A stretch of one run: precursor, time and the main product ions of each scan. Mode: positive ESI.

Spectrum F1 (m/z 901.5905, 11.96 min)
strong (>30%): 591.2600 592.2634 623.2869 901.5898
medium (5-30%): 531.2364 559.2322 563.2651 564.2676 593.2670 622.2808 624.2897 869.5626 870.5665
weak (<5%): 532.2401 560.2396 590.2538 625.2889 871.5747

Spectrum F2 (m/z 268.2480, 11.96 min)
strong (>30%): 186.1984 226.2359 268.2493
medium (5-30%): 83.0502 102.0965 135.0495 209.1680 227.2379

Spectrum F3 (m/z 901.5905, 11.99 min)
strong (>30%): 591.2601 592.2626 623.2866 901.5900
medium (5-30%): 531.2380 559.2321 563.2634 564.2663 593.2659 622.2783 624.2883 869.5633 870.5662
weak (<5%): 515.2426 532.2405 560.2364 590.2512 625.2888 871.5682

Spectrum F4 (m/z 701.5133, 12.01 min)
strong (>30%): 293.1223 701.5131
medium (5-30%): 294.1255 317.1638 336.3131 699.5320
weak (<5%): 161.1086 203.1569 295.1333 308.2840 318.1620 319.1727 321.1592 359.2865 645.5010

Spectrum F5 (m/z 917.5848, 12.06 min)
strong (>30%): 579.2574 625.2227 639.2809 640.2845 885.5580 917.5854
medium (5-30%): 503.2382 521.2537 537.2399 552.2708 565.2452 580.2625 607.2540 608.2567 626.2213 638.2797 641.2870 643.2343 644.2350 645.2714 886.5560 903.5204

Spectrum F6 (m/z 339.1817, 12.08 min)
strong (>30%): 339.1811
medium (5-30%): 209.0569 225.0877 268.9852 270.2396 296.3176 337.1804

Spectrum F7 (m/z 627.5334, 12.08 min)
strong (>30%): 627.5323
medium (5-30%): 321.3139 356.3464 624.5645
weak (<5%): 84.9950 99.0110 123.0122 179.1217 209.1821 283.1735 299.0483 309.2859 313.2046 355.0572 356.1707 369.3253 377.2899 606.6190 624.0307 625.0356 625.3076 625.5682

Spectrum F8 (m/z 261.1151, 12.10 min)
strong (>30%): 261.1158
medium (5-30%): 133.0743 147.0910 161.1079
weak (<5%): 81.0367 91.0206 109.0342 119.0551 259.2072

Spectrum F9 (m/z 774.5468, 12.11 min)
strong (>30%): 163.9848 633.5203 634.5272 731.5023 732.5031 774.5428
medium (5-30%): 95.0538 104.0751 120.9361 132.0749 145.9715 184.0519 307.2875 308.2915 445.2694 463.2167 611.5494 612.5464 733.5083 771.6275 772.5743
weak (<5%): 97.0322

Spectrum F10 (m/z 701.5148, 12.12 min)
strong (>30%): 293.1224 701.5147
medium (5-30%): 294.1256 317.1610 359.2840 699.5339
weak (<5%): 318.1638

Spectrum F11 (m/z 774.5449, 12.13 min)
strong (>30%): 163.9841 633.5212 731.4994 732.5049 774.5464
medium (5-30%): 120.9367 145.9717 176.9698 184.0518 307.2881 445.2649 463.2162 464.2204 611.5383 634.5253 635.5339 733.5083 771.6171 772.5699 772.6347
weak (<5%): 237.0550 371.2477

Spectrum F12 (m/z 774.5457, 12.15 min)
strong (>30%): 163.9839 184.0508 633.5197 731.5005 732.5054 774.5471
medium (5-30%): 104.0746 120.9372 145.9720 185.0532 307.2866 414.2654 445.2599 463.2157 464.2221 611.5399 612.5418 634.5270 651.5330 733.5048 771.6242 772.5800

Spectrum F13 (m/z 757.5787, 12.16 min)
strong (>30%): 349.1887 757.5787
medium (5-30%): 184.0510 350.1907 362.2661 428.3682 689.4977 690.5023 755.6121
weak (<5%): 129.9746 147.9868 361.2644 363.2707 392.2829 393.2847 429.3723 447.2790 613.5499 687.4821 691.5010 754.6194 754.6697

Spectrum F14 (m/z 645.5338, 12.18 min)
strong (>30%): 264.2530 280.2494 502.4946 503.4981 520.5055 521.5091
medium (5-30%): 262.2366 265.2568 281.2536 500.4784 501.4838 504.4988 518.4883 519.4918 522.5136 627.5240 642.5577
weak (<5%): 95.0524 121.0719 135.0897 256.2470 628.5255

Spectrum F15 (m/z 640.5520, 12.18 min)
strong (>30%): 264.2525 502.4955 520.5054 640.5507
medium (5-30%): 84.9942 195.1532 262.2370 280.2486 297.1925 500.4785 501.4840 518.4894 519.4915 638.5367
weak (<5%): 95.0543 97.0686 144.0759 177.1404 263.2436 285.2653 295.1727 298.1959

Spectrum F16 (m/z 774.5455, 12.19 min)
strong (>30%): 163.9841 184.0509 633.5228 731.5012 732.5037 774.5466
medium (5-30%): 120.9374 145.9709 185.0542 307.2859 463.2180 611.5357 612.5448 634.5233 733.5094 771.6138 772.6249
weak (<5%): 226.9337 427.2487 445.2649 464.2244 651.5327

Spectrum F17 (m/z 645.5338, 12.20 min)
strong (>30%): 264.2533 280.2490 502.4945 503.4991 520.5057 521.5087
medium (5-30%): 256.2469 262.2369 265.2564 281.2524 500.4797 501.4837 504.5013 518.4896 519.4933 522.5131
weak (<5%): 95.0527 97.0682 121.0721 126.0020 135.0892 627.5203

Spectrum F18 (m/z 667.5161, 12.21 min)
strong (>30%): 147.9877 542.4880 560.5000 561.5036 667.5160
medium (5-30%): 129.9751 226.9326 540.4747 541.4776 543.4908 544.4922 558.4849 559.4872 562.5045 665.4998
weak (<5%): 101.0389 101.9390 148.9912 158.9409 165.9995 502.4948 503.4959

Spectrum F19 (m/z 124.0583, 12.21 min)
strong (>30%): 124.0579
medium (5-30%): 83.0259 107.0301 122.0664
weak (<5%): 96.0333 106.0342 109.0470 120.0520

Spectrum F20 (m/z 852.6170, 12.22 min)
strong (>30%): 667.6031 668.6069
medium (5-30%): 85.0672 184.0515 226.9348 310.9130 362.9147 378.9077 428.3106 665.5850 669.6104
weak (<5%): 71.0489 113.1025 141.1381 169.1727 253.2764 327.3137 379.9127 425.2963 430.9064 447.8968 514.8839

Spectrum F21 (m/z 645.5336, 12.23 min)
strong (>30%): 264.2530 280.2492 502.4943 503.4980 520.5054 521.5098
medium (5-30%): 262.2371 265.2561 281.2530 500.4796 501.4832 518.4907 519.4928 522.5131
weak (<5%): 95.0533 97.0689 121.0723 135.0891 256.2489 263.2401 504.5021 627.5242

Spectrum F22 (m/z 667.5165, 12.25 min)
strong (>30%): 147.9873 542.4899 543.4917 560.4999 667.5157
medium (5-30%): 129.9744 539.5190 540.4716 541.4763 558.4877 559.4880 561.5012 562.5033 622.0323 665.4993
weak (<5%): 101.9381 264.2515 265.2501 355.2181 503.5004 544.4959 560.4271

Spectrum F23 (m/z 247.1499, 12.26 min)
strong (>30%): 124.0579
medium (5-30%): 107.0291 148.0612 165.0897
weak (<5%): 76.8976 83.0258 105.0382 117.9307 125.0601 133.9486 135.9441 149.0633 189.0922 212.8615 230.8703

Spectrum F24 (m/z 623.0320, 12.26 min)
strong (>30%): 477.9845 540.0041 623.0320
medium (5-30%): 331.9424 351.9510 393.9633 413.9701 415.9653 455.9821 457.9789 475.9890 541.0082 558.0154
weak (<5%): 269.9208 289.9296 290.9168

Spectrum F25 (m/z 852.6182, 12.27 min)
strong (>30%): 667.6042 668.6079
medium (5-30%): 71.0494 85.0662 113.1017 184.0517 428.3123 665.5927 669.6088
weak (<5%): 95.0528 98.9517 99.0835 127.1195 141.1368 147.0908 243.1977 253.2741 309.2973 327.3132 425.2972 666.5843 850.6652

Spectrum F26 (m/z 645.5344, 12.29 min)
strong (>30%): 264.2532 280.2493 500.4788 502.4951 503.4983 518.4907 520.5051 521.5094
medium (5-30%): 262.2376 265.2562 281.2520 501.4827 504.5028 519.4926 522.5176 627.5203
weak (<5%): 81.0350 93.0373 95.0524 121.0720 135.0903 263.2393

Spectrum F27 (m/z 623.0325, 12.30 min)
strong (>30%): 477.9845 540.0040 623.0313
medium (5-30%): 331.9423 351.9493 393.9619 413.9697 415.9666 455.9824 457.9763 475.9900 541.0071 558.0154
weak (<5%): 289.9305 290.9127 373.9557

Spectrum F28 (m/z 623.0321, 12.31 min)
strong (>30%): 477.9850 540.0038 623.0320
medium (5-30%): 289.9304 331.9424 351.9495 353.9442 393.9628 413.9712 415.9647 455.9809 457.9774 475.9893 541.0060 558.0156
weak (<5%): 125.9626 290.9141 329.9467 478.9825

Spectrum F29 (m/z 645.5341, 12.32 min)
strong (>30%): 264.2533 280.2493 500.4791 502.4943 503.4995 518.4892 520.5066 521.5085
medium (5-30%): 121.0727 135.0892 214.8975 262.2376 265.2558 501.4841 504.5040 519.4947 522.5110 644.0118
weak (<5%): 95.0528 126.0030 256.2478 281.2556

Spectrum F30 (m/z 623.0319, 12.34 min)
strong (>30%): 477.9848 540.0037 558.0148 623.0312
medium (5-30%): 289.9301 331.9423 351.9494 353.9441 393.9620 413.9695 415.9645 455.9814 475.9885 541.0065
weak (<5%): 457.9784

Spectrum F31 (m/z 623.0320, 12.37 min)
strong (>30%): 477.9845 540.0034 623.0312
medium (5-30%): 289.9300 331.9430 351.9495 393.9632 413.9703 415.9651 455.9815 457.9784 475.9898 541.0062 558.0130
weak (<5%): 269.9220 290.9153 291.9261 329.9466 353.9467

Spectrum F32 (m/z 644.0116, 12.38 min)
strong (>30%): 264.2537 280.2491 500.4783 501.4837 502.4948 503.5006 518.4893 519.4951 520.5082 521.5098 644.0173
medium (5-30%): 126.0022 214.8980 230.8713 262.2384 265.2573 318.8618 325.2021 327.2137 339.1826 627.5157 640.5600

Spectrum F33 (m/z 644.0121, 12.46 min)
strong (>30%): 339.1836 644.0110
medium (5-30%): 174.8779 214.8988 217.8618 230.8774 264.2491 266.8942 280.2493 325.2026 326.2032 327.2192 340.1923 341.1907 342.2072 500.4761 502.4917 503.5049 518.4964 520.5062 602.0256 622.0295

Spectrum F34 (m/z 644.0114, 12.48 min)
strong (>30%): 325.2027 327.2173 339.1851 520.5076 644.0103
medium (5-30%): 214.9034 246.8498 248.8868 262.2333 278.8902 326.2095 328.2274 338.1657 341.2006 342.1984 357.1406 502.4953 504.5106 518.4911 521.5093 602.0071 622.0269

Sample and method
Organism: Sarcophyton glaucum
Acquired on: maXis
Study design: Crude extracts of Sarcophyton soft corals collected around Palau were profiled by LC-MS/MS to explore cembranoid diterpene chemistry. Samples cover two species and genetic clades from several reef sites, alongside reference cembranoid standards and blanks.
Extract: dichloromethane-methanol (1:1)
Strain: S. glaucum clade F
Method: C18 reverse phase, ESI positive, maXis
Material: soft coral crude extract
Setting: Short Drop-Off
Latitude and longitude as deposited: 7.27 N, 134.53 E
Project: Sarcophyton coral samples from Palau
